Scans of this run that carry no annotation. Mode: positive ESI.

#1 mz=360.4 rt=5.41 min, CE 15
**above 70% of base peak** 360.4
**30-70%** 268.3, 234.3
**10-30%** 350.1, 277.3, 60.4
**below 10%** 354.4, 269.3, 264.9, 260.7, 258.7, 194.8, 186.3, 181.0, 172.3, 167.3, 158.2, 91.1, 81.6, 66.5, 60.6, 58.5

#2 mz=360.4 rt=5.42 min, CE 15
**above 70% of base peak** 360.4, 268.3
**30-70%** 360.3, 284.4, 91.1
**10-30%** 342.3, 285.1, 271.1, 271.0, 269.3, 268.3, 267.5, 254.3, 220.0, 182.8, 177.8, 158.5, 152.6, 129.8, 91.1
**below 10%** 349.4, 117.1

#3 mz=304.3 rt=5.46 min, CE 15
**above 70% of base peak** 304.3, 123.7
**30-70%** 290.4, 240.2, 213.7, 213.6, 212.2, 185.3, 179.0, 177.3, 176.7, 172.6, 150.2, 146.2, 144.4, 128.9, 123.2, 97.1, 86.0, 80.6, 63.6, 62.0

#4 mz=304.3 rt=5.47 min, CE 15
**above 70% of base peak** 91.1
**30-70%** 304.3, 212.2
**10-30%** 304.3, 293.2, 290.1, 282.7, 251.0, 245.5, 239.0, 212.7, 212.2, 199.1, 161.4, 147.4, 136.8, 91.1

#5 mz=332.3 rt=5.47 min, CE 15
**above 70% of base peak** 332.3
**30-70%** 332.3, 240.3
**10-30%** 241.3, 91.1
**below 10%** 317.5, 264.0, 254.2, 254.0, 213.6, 200.1, 182.7, 173.0, 138.9, 123.0, 122.8, 118.6, 111.0, 96.5, 94.9, 92.1, 87.2

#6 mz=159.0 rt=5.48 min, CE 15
**above 70% of base peak** 141.0, 97.0, 85.1, 77.0, 63.0
**30-70%** 108.7, 87.0

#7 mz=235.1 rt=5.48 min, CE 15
**above 70% of base peak** 152.1, 138.0
**30-70%** 235.1, 204.2, 190.0, 165.0, 139.1, 137.9, 120.9, 89.2, 81.1, 80.0

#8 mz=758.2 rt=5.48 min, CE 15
**above 70% of base peak** 281.0
**30-70%** 341.0, 282.0, 221.1
**10-30%** 758.2, 504.1, 503.1, 431.1, 429.1, 415.0, 327.0, 267.0, 207.0, 147.1
**below 10%** 514.0, 505.1, 454.5, 430.1, 342.0, 342.0, 283.0, 73.0

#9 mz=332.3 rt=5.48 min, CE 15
**above 70% of base peak** 332.3
**30-70%** 240.3
**10-30%** 261.1, 241.3, 91.1, 61.4
**below 10%** 292.9, 242.3, 219.0, 217.0, 179.0, 159.0, 157.0, 141.0, 139.0, 119.1, 97.1, 92.1, 91.2, 65.0

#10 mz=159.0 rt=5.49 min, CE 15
**above 70% of base peak** 142.0, 113.0, 101.0
**30-70%** 159.0

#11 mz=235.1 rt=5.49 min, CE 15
**above 70% of base peak** 154.1, 125.1
**30-70%** 235.1, 235.0, 180.1, 157.0, 126.1, 120.9

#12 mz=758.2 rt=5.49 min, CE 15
**above 70% of base peak** 281.0
**30-70%** 758.2, 341.0, 147.1
**10-30%** 503.1, 429.1, 355.1, 327.0, 282.0, 221.1
**below 10%** 758.2, 417.0, 415.0, 412.4, 342.0, 341.0, 295.1, 284.0, 283.0, 283.0, 267.0, 225.0

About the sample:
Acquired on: Waters SYNAPT G2-S
